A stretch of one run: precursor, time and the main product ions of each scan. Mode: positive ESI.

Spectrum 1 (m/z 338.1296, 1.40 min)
mz,intensity
206.0880,100
183.0994,60
150.0666,42
179.0614,35
273.0741,28
121.0715,23
257.0881,23
258.1127,23
157.0842,22
177.1004,21
248.0786,21
123.0414,20
178.1232,20
230.0572,20
250.0162,20
297.1249,20
177.0396,19
180.0895,19
149.0513,18
173.0728,18
180.0655,18
200.0986,18

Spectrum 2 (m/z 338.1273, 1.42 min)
mz,intensity
206.0895,100
183.0956,73
150.0677,36
207.0921,28
262.1049,25
178.0914,23
107.0922,22
180.0886,21
205.8371,21
112.9622,20
309.1674,20
121.0624,20
249.1306,19
257.0839,19
271.1065,19
261.0759,18
321.0926,18
120.0800,17
149.0534,17
172.0387,17
184.1058,17
188.0736,17

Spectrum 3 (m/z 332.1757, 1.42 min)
mz,intensity
149.0586,100
105.0303,28
150.0598,13
132.0967,10
155.0822,10
187.1042,10
203.1334,7
250.1075,6
183.0122,6
111.0433,6
130.0637,6
251.0926,6
198.0705,6
151.0633,6
110.0712,5
276.0821,5
313.2112,5
146.0999,5
207.0798,5
102.0545,5
143.1067,5
183.0741,5

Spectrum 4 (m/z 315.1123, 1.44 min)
mz,intensity
149.0586,100
105.0321,42
150.0627,16
313.1607,14
177.0913,10
229.1083,8
183.1012,8
294.2430,7
180.0922,7
216.1683,6
227.0995,6
257.0948,6
277.2195,6
109.0639,6
182.0586,6
185.1648,6
179.0053,5
179.1835,5
234.0976,5
285.1540,5
106.8536,5
167.1018,5

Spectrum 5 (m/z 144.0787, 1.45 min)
mz,intensity
144.0796,100
125.0949,48
107.0840,19
117.0585,13
97.1011,9
126.0982,8
116.0585,7
108.0887,6
115.0538,6
99.0818,4
127.9725,4
86.9988,4
142.0621,4
89.0356,4
91.0485,3
128.0444,3
113.0953,3
118.0580,3

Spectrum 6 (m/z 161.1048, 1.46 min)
mz,intensity
144.0798,100
105.0326,42
145.0825,22
143.0700,13
127.0511,12
115.0504,11
117.0666,9
97.9660,7
116.0590,7
118.0447,6
143.1043,6
109.0390,5
143.9952,5
155.0549,5
105.0710,5
131.0473,5
91.8947,5
103.0531,5
141.9507,5
157.0443,5
121.9719,4
135.0258,4

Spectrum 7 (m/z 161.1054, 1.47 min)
mz,intensity
144.0794,100
145.0803,19
115.0521,16
105.0325,13
143.0726,11
117.0676,8
155.0599,6
118.0658,4
141.0578,3
143.1115,3
117.0063,3
99.0798,3
116.0581,3
129.0597,3
135.0628,3
127.0529,3
131.0473,3
144.0000,3
145.0133,3
118.0495,3
148.0578,3
97.9665,2

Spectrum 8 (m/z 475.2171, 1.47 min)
mz,intensity
144.0780,100
161.1079,45
145.0780,19
313.0916,14
130.1544,9
317.1644,9
341.1768,9
160.9198,9
337.2222,9
143.0679,8
297.1113,8
321.1068,8
459.9718,8
135.1183,8
359.1597,8
312.0406,8
315.0930,8
331.0802,8
349.0808,8
379.1360,8
182.0103,7
227.1055,7

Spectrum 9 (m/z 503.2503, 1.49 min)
mz,intensity
144.0801,100
161.1062,37
145.0837,24
142.0621,9
406.0735,9
319.0508,9
325.1631,9
343.1981,9
105.0323,8
115.0515,8
132.0689,8
277.0606,8
171.0257,7
185.0079,7
257.1267,7
333.1599,7
289.9920,7
345.1524,7
418.7062,7
430.1583,7
150.0627,7
178.9946,7

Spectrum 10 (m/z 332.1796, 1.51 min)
mz,intensity
149.0583,100
105.0334,19
132.1025,14
133.1037,9
150.0633,9
201.0869,9
209.1222,5
179.0318,5
207.1055,5
243.1293,4
97.9431,4
147.0555,4
251.1933,4
263.0810,4
103.0560,4
219.0701,4
270.0239,4
296.1559,4
312.2161,4
144.0789,4
173.0912,4
205.1188,4

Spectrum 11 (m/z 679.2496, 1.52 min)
mz,intensity
365.1328,100
337.1023,52
366.1368,15
338.1038,15
367.1414,7
453.0561,4
365.1837,4
105.0343,4
383.0891,4
662.7214,4
207.0282,4
436.0793,4
658.0363,4
338.2049,4
551.1819,4
566.2433,4
260.1290,3
471.1218,3
198.0228,3
249.1179,3
579.1943,3
155.9698,3

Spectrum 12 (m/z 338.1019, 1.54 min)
mz,intensity
338.1051,100
181.0815,53
183.0968,23
215.0602,11
110.0712,10
239.1098,10
179.1303,10
173.1016,9
179.0720,9
213.0298,9
242.0394,9
303.1214,9
315.1635,9
253.0247,9
254.0246,9
336.1058,9
131.9752,8
287.0809,8
336.2188,8
144.1264,8
161.1065,8
183.0605,8

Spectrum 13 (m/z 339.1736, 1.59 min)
mz,intensity
337.1031,100
181.0818,49
163.0730,8
337.1551,8
183.0978,7
182.0838,7
105.0329,7
179.0876,7
188.0925,6
336.7802,6
125.0208,5
135.0488,5
150.9871,5
187.0795,5
224.1130,5
253.0367,5
205.9938,4
165.0901,4
168.0512,4
337.1944,4
136.9733,4
244.1657,4

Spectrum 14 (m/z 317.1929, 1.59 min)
mz,intensity
149.0592,100
105.0323,42
150.0617,23
177.0894,22
141.0891,22
106.0340,19
144.0881,11
229.0870,10
274.0078,9
207.1082,9
123.0413,9
97.0283,7
117.0578,7
201.0671,7
254.1290,7
159.1024,7
196.9889,7
292.0675,7
144.0714,6
317.1960,6
217.1409,6
288.1496,6

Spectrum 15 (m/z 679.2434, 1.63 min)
mz,intensity
365.1337,100
337.1028,83
366.1370,50
338.1078,13
367.1382,10
383.0865,7
435.0587,7
458.1402,6
363.1724,6
205.0620,6
337.1784,6
318.1779,6
322.1211,6
339.2003,6
445.1437,5
407.0076,5
183.0122,5
332.9568,5
393.2045,5
521.9136,5
563.6161,5
580.1280,5

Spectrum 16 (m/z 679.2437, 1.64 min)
mz,intensity
365.1337,100
337.1017,49
366.1381,27
338.1038,22
367.1425,10
339.1025,6
511.0548,5
158.9912,5
327.1380,5
546.0969,5
353.0780,4
368.1794,4
247.9207,4
283.9668,4
328.1313,4
494.0047,4
642.0441,4
230.8631,4
255.0175,4
294.9768,4
415.0327,4
293.1324,4

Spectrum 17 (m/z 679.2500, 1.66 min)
mz,intensity
365.1345,100
337.1028,41
366.1382,29
338.1086,16
367.1440,6
441.1841,5
359.0051,5
280.0004,5
418.0311,5
339.1927,4
402.0370,4
270.0533,4
337.0353,4
217.0590,4
225.0248,4
516.6985,4
523.1359,4
528.0632,4
646.5554,4
150.0042,3
183.0955,3
323.0548,3

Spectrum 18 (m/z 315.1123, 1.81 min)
mz,intensity
149.0586,100
105.0313,54
313.1612,16
150.0630,9
177.0917,8
151.0702,6
127.0318,6
153.0954,6
127.0094,6
296.1113,6
123.0413,6
229.1563,6
166.0239,5
301.1653,5
310.0452,5
205.0533,5
248.9923,5
290.9644,5
104.9080,5
133.0302,5
216.1548,5
299.1227,5

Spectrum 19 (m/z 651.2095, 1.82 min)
mz,intensity
337.1018,100
338.1053,29
339.1103,10
265.0128,5
223.1230,5
427.0957,4
310.1448,4
591.1518,4
356.2115,4
545.0655,4
211.1073,4
365.0158,4
308.1717,3
541.5713,3
637.2316,3
313.1605,3
321.1280,3
491.1538,3
122.0421,3
315.0363,3
318.0429,3
332.1589,3

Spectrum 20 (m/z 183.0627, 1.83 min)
mz,intensity
133.0269,100
165.0536,57
125.0591,52
183.0639,28
134.0283,27
167.1067,25
137.0571,23
97.9668,21
181.0803,20
141.9559,16
138.0625,15
113.9630,12
116.9675,11
123.0803,11
159.9673,10
122.0336,9
165.0889,9
121.0689,8
159.0012,8
163.1316,8
121.0974,8
125.0941,8

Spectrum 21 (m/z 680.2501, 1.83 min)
mz,intensity
365.1346,100
337.1034,36
366.1361,24
338.1049,9
105.0303,5
569.9109,5
501.0867,5
110.0707,5
251.2594,5
372.2073,4
678.2982,4
165.0544,4
340.1418,4
645.6812,4
163.0757,4
521.2142,4
597.8595,4
602.3207,4
632.9279,4
306.1264,4
324.9874,4
672.4609,4

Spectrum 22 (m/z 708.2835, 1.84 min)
mz,intensity
365.1342,100
366.1372,23
367.1477,10
705.9518,6
535.1271,6
553.2048,5
579.1464,5
635.5465,5
701.8007,5
370.9771,5
437.1178,5
537.5351,5
642.9711,5
161.0106,5
529.4758,5
204.0808,4
427.0999,4
467.0728,4
497.1380,4
244.0882,4
390.0567,4
467.2189,4

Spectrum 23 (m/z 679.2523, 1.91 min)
mz,intensity
365.1344,100
337.1033,52
366.1385,28
338.1060,18
367.1399,6
339.1043,5
163.0694,4
677.2998,3
136.0765,3
675.0302,3
235.0107,3
152.0589,3
501.1574,3
399.0762,3
676.6946,3
172.9890,3
417.4862,3
427.1529,3
430.6816,3
526.1683,3
145.0586,2
365.2169,2

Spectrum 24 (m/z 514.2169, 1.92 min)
mz,intensity
514.2206,100
505.2151,57
235.0882,53
505.7126,39
337.1047,23
148.0591,23
149.0681,21
440.6880,21
409.1655,18
217.0744,15
455.2024,15
183.1115,14
506.2193,13
110.0704,13
421.1626,13
236.0940,12
329.1003,11
426.6942,11
462.1784,11
512.2728,11
138.0690,11
181.0538,11

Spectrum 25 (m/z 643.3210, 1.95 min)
mz,intensity
643.3215,100
490.2549,15
425.1922,12
242.1089,12
253.1085,11
508.2693,10
325.1808,9
406.2101,9
325.0895,8
417.1373,8
641.0467,8
346.0857,8
407.1876,8
451.1888,8
326.1738,8
641.0870,7
218.0473,7
426.1783,7
526.2281,7
593.7975,7
149.1046,7
165.1080,7

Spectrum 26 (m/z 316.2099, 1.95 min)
mz,intensity
149.0582,100
105.0326,34
316.2101,32
216.1219,17
150.0627,15
199.1795,11
177.0870,9
242.1012,6
260.8252,6
245.1472,6
155.9921,6
164.0496,6
283.1631,6
121.1017,5
151.0653,5
175.0982,5
108.0551,5
148.1545,5
159.0638,5
235.0750,5
267.0786,5
141.0874,4

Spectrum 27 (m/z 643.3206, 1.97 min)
mz,intensity
643.3220,100
223.0925,21
182.0826,16
507.1953,12
502.1018,11
278.0987,11
445.1228,10
309.1043,10
352.1649,10
358.1166,10
221.0767,10
308.1612,10
529.8876,10
552.6344,10
554.2293,10
640.2994,10
207.0968,9
328.2283,9
332.1575,9
473.2355,9
598.9537,9
639.6178,9

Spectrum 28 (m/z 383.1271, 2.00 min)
mz,intensity
383.1298,100
223.0900,22
139.0355,18
367.0810,12
120.0515,10
344.0011,10
233.0757,9
284.0970,9
285.0865,9
250.0976,8
306.0113,8
381.1978,8
200.1068,8
219.0758,8
267.1530,8
279.2355,8
136.0580,8
156.0764,8
109.0638,7
161.0738,7
251.1457,7
103.0529,7

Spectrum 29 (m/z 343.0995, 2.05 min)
mz,intensity
163.0732,100
105.0324,60
181.0475,43
164.0778,17
193.0477,15
325.0888,13
341.1492,10
327.0865,9
106.0353,9
140.0426,8
326.1064,7
199.0578,7
110.1066,7
175.1268,6
123.0083,6
123.0411,6
101.1046,6
187.0415,6
279.0796,6
200.0620,5
297.0768,5
215.0734,5

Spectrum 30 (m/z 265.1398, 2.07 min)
mz,intensity
130.0487,100
265.1425,38
247.1329,25
147.0745,22
175.0733,21
203.1045,19
201.1264,18
165.0901,18
135.0801,17
173.1323,16
136.0733,16
211.1084,13
193.0831,12
229.1185,12
129.0648,12
217.1206,11
248.1206,10
159.1161,10
105.0656,10
202.0833,9
175.1073,9
235.1279,9

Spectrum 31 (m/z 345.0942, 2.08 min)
mz,intensity
163.0737,100
105.0323,41
193.0482,33
165.0523,30
123.0435,25
164.0776,21
345.0956,18
163.0391,12
199.0241,11
207.0710,11
285.0714,10
327.0848,10
223.0560,9
135.0119,9
317.1011,9
124.0446,8
171.0982,8
106.0325,8
183.0745,8
109.0254,7
168.0770,7
329.1652,7

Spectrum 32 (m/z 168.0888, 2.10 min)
mz,intensity
168.0896,100
149.1161,75
150.1203,15
126.0311,11
131.1064,9
151.0755,9
117.0899,7
121.0507,6
109.0270,6
141.0494,6
151.1174,6
109.0638,6
111.0049,5
123.0427,5
112.0465,4
125.0591,4
95.9815,4
105.0344,4
148.0767,3
159.0867,3
94.0340,3
103.0409,3

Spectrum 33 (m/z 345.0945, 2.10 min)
mz,intensity
163.0737,100
193.0487,50
105.0318,45
106.0331,19
327.0819,17
345.0985,15
119.0452,11
254.0969,11
123.0413,11
217.0356,10
343.1135,10
300.8032,9
343.2079,9
91.0561,8
164.0757,8
168.0896,8
333.0619,8
135.0258,7
187.0627,7
273.1158,7
177.0613,7
299.0930,7

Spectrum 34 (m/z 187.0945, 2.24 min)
mz,intensity
153.0534,100
123.0798,96
185.0793,83
154.0596,70
151.0737,66
125.0588,42
169.0840,26
95.0835,23
141.0893,16
170.0543,14
105.0681,12
139.0374,12
155.0649,11
187.0939,10
111.0424,9
126.0634,9
95.0133,8
170.0921,8
123.0396,7
124.0834,7
99.0372,7
113.0207,6

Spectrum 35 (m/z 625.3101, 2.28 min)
mz,intensity
625.3120,100
407.1848,6
425.1965,4
491.2428,4
365.1347,3
589.2892,3
364.1804,3
607.3007,3
296.1204,3
308.1506,2
406.2028,2
278.1076,2
243.0904,2
508.2731,2
281.1340,2
366.1413,2
408.1700,2
313.1567,2
323.1271,2
362.1675,2
199.0998,2
294.0973,2

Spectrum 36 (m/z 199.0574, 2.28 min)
mz,intensity
140.0455,100
97.0274,36
155.0685,32
181.0479,22
181.0867,21
125.0219,19
167.0332,17
197.1098,17
163.0795,15
110.0377,14
108.0240,14
135.0765,14
199.0581,14
141.0492,13
123.0430,13
179.0370,13
95.0472,12
121.0645,11
137.0589,11
181.1206,10
141.0874,10
138.0971,10

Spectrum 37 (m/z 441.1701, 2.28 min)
mz,intensity
441.1710,100
290.0663,14
215.1212,13
302.1010,12
268.1127,11
333.1125,10
336.1274,9
247.0603,9
202.1031,9
332.1335,9
121.0842,8
281.1059,8
385.7218,8
113.0699,8
124.0454,8
251.0293,8
381.1242,8
229.1412,8
139.0637,7
159.0738,7
168.0950,7
252.1267,7

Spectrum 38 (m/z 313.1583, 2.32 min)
mz,intensity
149.0585,100
313.1599,86
105.0326,9
311.1454,7
177.0888,4
104.0686,4
297.1298,4
183.1008,3
311.1044,3
150.0633,3
239.0912,3
93.0321,3
290.7202,2
181.0472,2
193.0685,2
231.0653,2
243.0959,2
246.0644,2
267.1012,2
295.2429,2
93.0686,2
98.9729,2

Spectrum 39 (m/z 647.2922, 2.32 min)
mz,intensity
647.2917,100
337.1047,95
365.1320,28
645.2700,19
136.0719,16
432.1798,14
619.3040,14
249.1240,13
301.2135,12
629.2906,12
338.1051,11
139.0544,11
366.1524,11
403.1777,11
217.0882,10
287.0976,10
410.1928,10
592.5043,10
386.1671,10
325.1700,10
335.1476,10
358.6546,10

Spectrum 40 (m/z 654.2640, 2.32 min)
mz,intensity
654.2649,100
337.1035,46
338.1070,17
211.0543,12
652.2799,11
124.9897,11
295.0725,11
240.0316,10
313.1638,9
293.0596,9
339.1084,9
311.1033,8
324.1312,8
255.0254,8
130.0703,8
340.1489,8
556.2764,8
210.0686,7
258.0382,7
273.1068,7
91.0542,7
245.0531,7

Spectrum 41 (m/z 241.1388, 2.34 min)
mz,intensity
241.1387,100
132.1009,44
197.1256,33
147.1205,11
239.0903,11
195.0978,10
129.0655,10
141.0614,9
99.0797,7
131.0881,7
151.0730,7
177.0527,7
105.0702,7
213.0674,7
95.0837,6
131.9774,6
183.1011,6
204.1034,6
225.1218,6
220.0304,6
234.1004,6
105.0302,6

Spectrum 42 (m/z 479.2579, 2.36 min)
mz,intensity
251.1236,100
252.1251,12
251.1702,11
301.1016,11
281.1058,10
302.1147,8
177.0507,7
149.0535,6
234.1977,6
242.1288,6
307.1253,6
415.1861,6
319.1570,6
440.2321,6
104.0524,5
285.1099,5
292.1660,5
330.0965,5
378.0291,5
123.0461,5
202.0097,5
273.1034,5

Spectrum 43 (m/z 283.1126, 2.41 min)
mz,intensity
283.1134,100
281.1314,28
265.1394,7
168.0719,5
196.0699,4
209.1142,4
249.1123,4
247.0979,3
266.1483,3
141.0095,3
167.1026,3
149.1289,3
144.0667,3
192.0974,3
102.0564,3
149.0658,3
194.1281,3
199.0761,3
259.0718,3
101.0582,3
109.1013,3
145.1114,3

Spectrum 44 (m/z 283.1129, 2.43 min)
mz,intensity
283.1107,100
281.1343,81
281.0959,38
265.1369,34
211.0938,25
268.0753,21
267.1531,19
213.0964,18
209.1136,18
203.0963,17
215.0599,17
247.2523,16
186.0421,15
187.0523,15
201.0670,15
267.1303,15
247.0915,15
163.0476,14
242.1566,14
264.1298,14
153.0895,14
170.0571,14

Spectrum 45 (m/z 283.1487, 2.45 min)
mz,intensity
283.1498,100
281.1302,22
265.1370,10
281.0946,7
163.0759,5
95.0488,3
105.0322,3
118.0666,3
239.1526,3
203.1405,3
167.0757,3
188.1197,3
199.0508,3
247.1326,3
137.0989,3
217.0823,3
175.1478,3
209.1503,3
109.0607,3
109.0950,3
112.0552,3
151.0726,3

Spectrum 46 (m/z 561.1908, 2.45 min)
mz,intensity
561.1898,100
337.1026,12
285.1570,11
430.2448,10
365.1349,10
175.1188,10
216.1401,10
467.1498,8
261.0659,8
436.6603,8
459.2211,8
235.0108,8
520.4787,8
151.1092,8
186.0910,8
358.1389,8
494.7732,8
199.1237,7
200.0703,7
249.0635,7
256.1582,7
330.2411,7

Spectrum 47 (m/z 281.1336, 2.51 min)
mz,intensity
281.1353,100
265.1411,15
279.1208,13
223.1312,10
149.0220,8
235.0536,7
155.1019,7
231.0956,7
247.1336,7
190.1376,7
121.0623,6
209.0814,6
131.0882,6
251.0860,6
256.8238,6
104.0383,6
109.0639,6
142.0620,6
148.0915,6
170.7917,6
177.1295,6
203.1043,6

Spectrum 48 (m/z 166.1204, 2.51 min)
mz,intensity
166.1210,100
119.0848,16
122.0610,12
107.0447,11
155.0623,8
99.0065,8
112.0469,8
123.0215,7
140.1020,7
106.0337,7
109.0535,7
119.0495,7
152.0419,7
137.0596,7
147.0434,7
125.0929,6
147.0819,6
152.0762,6
139.0685,6
125.0554,6
123.0381,5

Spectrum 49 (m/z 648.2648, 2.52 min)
mz,intensity
648.2672,100
337.1031,56
365.1284,15
338.1070,14
225.0635,11
269.0674,11
278.0731,11
371.1722,11
613.2404,9
178.9919,9
248.0307,8
307.0800,8
309.1252,8
367.1482,8
612.2458,8
630.2664,8
119.0408,7
291.0806,7
307.1359,7
528.2549,7
254.1385,7
267.1695,7

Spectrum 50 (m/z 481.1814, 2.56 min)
mz,intensity
137.0578,100
315.1203,81
316.1262,23
297.1105,19
138.0619,12
167.0714,11
285.1117,9
298.1116,8
337.1004,8
463.1699,8
237.0867,8
327.1212,8
283.0968,7
161.0590,7
194.0709,7
317.1272,7
122.0352,6
209.0940,6
222.0664,6
251.0733,6
205.0644,5
309.1047,5

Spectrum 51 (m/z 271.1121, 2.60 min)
mz,intensity
247.0247,100
183.0774,37
152.0633,24
239.0712,24
149.0924,24
265.0369,24
175.1101,23
229.0134,23
165.0659,20
181.0634,20
195.1459,20
155.1011,18
235.1359,18
195.1154,17
211.0826,17
110.9510,15
131.0882,15
155.0700,15
194.1324,15
204.0778,15
243.0963,15
248.0166,15

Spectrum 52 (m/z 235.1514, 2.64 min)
mz,intensity
125.0949,100
217.1427,43
143.1056,38
97.1010,35
233.0755,26
115.0510,25
107.0829,22
218.1440,19
121.1039,14
153.0610,13
145.0607,12
203.0638,12
117.0428,11
149.0439,11
196.0887,11
131.0017,10
131.0518,10
154.0415,10
102.0463,9
205.0879,9
175.0663,9
202.1059,9

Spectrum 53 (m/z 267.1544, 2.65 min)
mz,intensity
267.1555,100
249.1118,26
265.1405,18
207.0979,8
205.0831,8
173.0589,8
250.1153,6
249.1445,5
145.0623,5
217.0842,5
115.0542,5
219.1020,4
190.0600,4
187.0777,4
208.1025,3
166.0838,3
141.0722,3
103.0541,3
120.0800,3
220.0996,3
248.0863,3
203.0685,3

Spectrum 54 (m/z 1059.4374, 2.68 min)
mz,intensity
249.1102,100
267.1212,45
268.1250,12
250.1119,11
219.0986,6
251.1189,5
187.0731,4
237.1087,4
582.1760,4
429.1735,4
297.1427,4
221.1112,4
421.1814,3
181.0450,3
315.1566,3
189.0917,3
234.1200,3
411.1648,3
269.1266,3
809.8297,3
220.1108,2
563.1246,2

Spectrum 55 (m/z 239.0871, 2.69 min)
mz,intensity
239.0872,100
219.1002,11
189.0894,9
105.0309,7
220.1011,6
237.1036,5
131.0795,4
155.0572,4
163.0730,4
115.0546,3
145.0676,3
201.0870,3
129.0666,3
144.0565,3
165.0917,3
191.1477,2
212.0557,2
99.0440,2
163.1100,2
164.0800,2
100.0498,2
131.0571,2

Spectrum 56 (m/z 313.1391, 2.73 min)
mz,intensity
149.0573,100
277.1240,29
311.1456,27
237.0885,27
151.0392,19
211.0751,15
105.0312,14
150.0616,13
311.1741,12
227.0685,12
279.1553,11
238.0943,11
278.1183,11
165.0670,11
251.1007,10
295.1343,9
125.0956,8
249.1283,8
293.1375,8
218.0752,8
249.0883,8
289.2810,8

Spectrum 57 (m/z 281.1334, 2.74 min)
mz,intensity
281.1342,100
165.0871,12
279.1211,9
139.0359,6
251.1214,6
247.1285,5
123.0397,5
221.0763,4
264.1776,4
181.0469,4
235.1297,4
149.0210,4
263.2411,4
175.1031,4
233.1189,4
265.1434,3
166.0869,3
167.1195,3
144.0810,3
187.1111,3
256.1423,3
99.0837,3

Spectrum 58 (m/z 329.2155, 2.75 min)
mz,intensity
329.2172,100
149.0573,23
155.1063,6
311.2079,5
137.0571,5
105.0338,4
158.0876,4
312.1937,4
293.1134,4
311.1264,4
112.0837,4
327.1309,3
130.0975,3
251.1206,3
175.1171,3
273.1051,3
251.1774,3
230.1414,2
237.0871,2
327.2086,2
113.0889,2
197.1284,2

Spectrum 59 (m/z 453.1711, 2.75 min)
mz,intensity
181.0476,100
227.0884,23
343.1016,19
182.0514,18
199.0583,15
325.0933,13
153.0546,10
228.0915,9
155.0694,8
267.1554,8
140.0455,7
209.0773,7
167.0629,6
210.0820,6
417.7830,6
451.2058,6
247.1635,5
227.1322,5
159.0964,5
226.0757,5
238.0226,5
257.0755,5

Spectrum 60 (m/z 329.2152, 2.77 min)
mz,intensity
329.2158,100
149.0585,81
105.0309,32
175.1175,20
327.0836,19
197.0550,17
109.0991,16
294.1029,15
327.2142,15
137.0975,15
155.1075,14
209.1158,14
237.0909,14
137.0594,13
290.1171,13
119.0473,13
147.0396,11
269.0724,11
150.0869,11
242.0752,11
220.1483,11
311.1302,11

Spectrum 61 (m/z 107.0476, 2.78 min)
mz,intensity
107.0475,100
105.0313,24
105.0668,14

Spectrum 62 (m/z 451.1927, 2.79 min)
mz,intensity
347.1494,100
421.1823,53
167.0679,52
330.1382,22
348.1485,22
233.0763,22
329.1393,20
181.0496,20
185.0753,17
129.0632,15
193.0822,15
255.0639,15
175.0741,14
205.0858,13
271.0930,13
328.9525,13
272.0530,13
303.1107,13
343.0977,13
251.1188,13
236.0787,12
449.0274,11

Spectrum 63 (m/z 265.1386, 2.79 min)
mz,intensity
265.1402,100
263.1242,16
91.0522,15
127.0743,14
135.0801,13
167.1042,13
171.1156,12
247.1280,11
249.1115,11
219.0670,10
213.1281,10
115.0573,9
205.1215,9
193.0961,9
104.0727,8
145.0993,8
149.0924,8
115.0424,8
175.0652,8
109.1033,8
127.1079,8
141.0283,8

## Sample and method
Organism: Homo sapiens
Acquired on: maXis
Material: skin swab
Dataset: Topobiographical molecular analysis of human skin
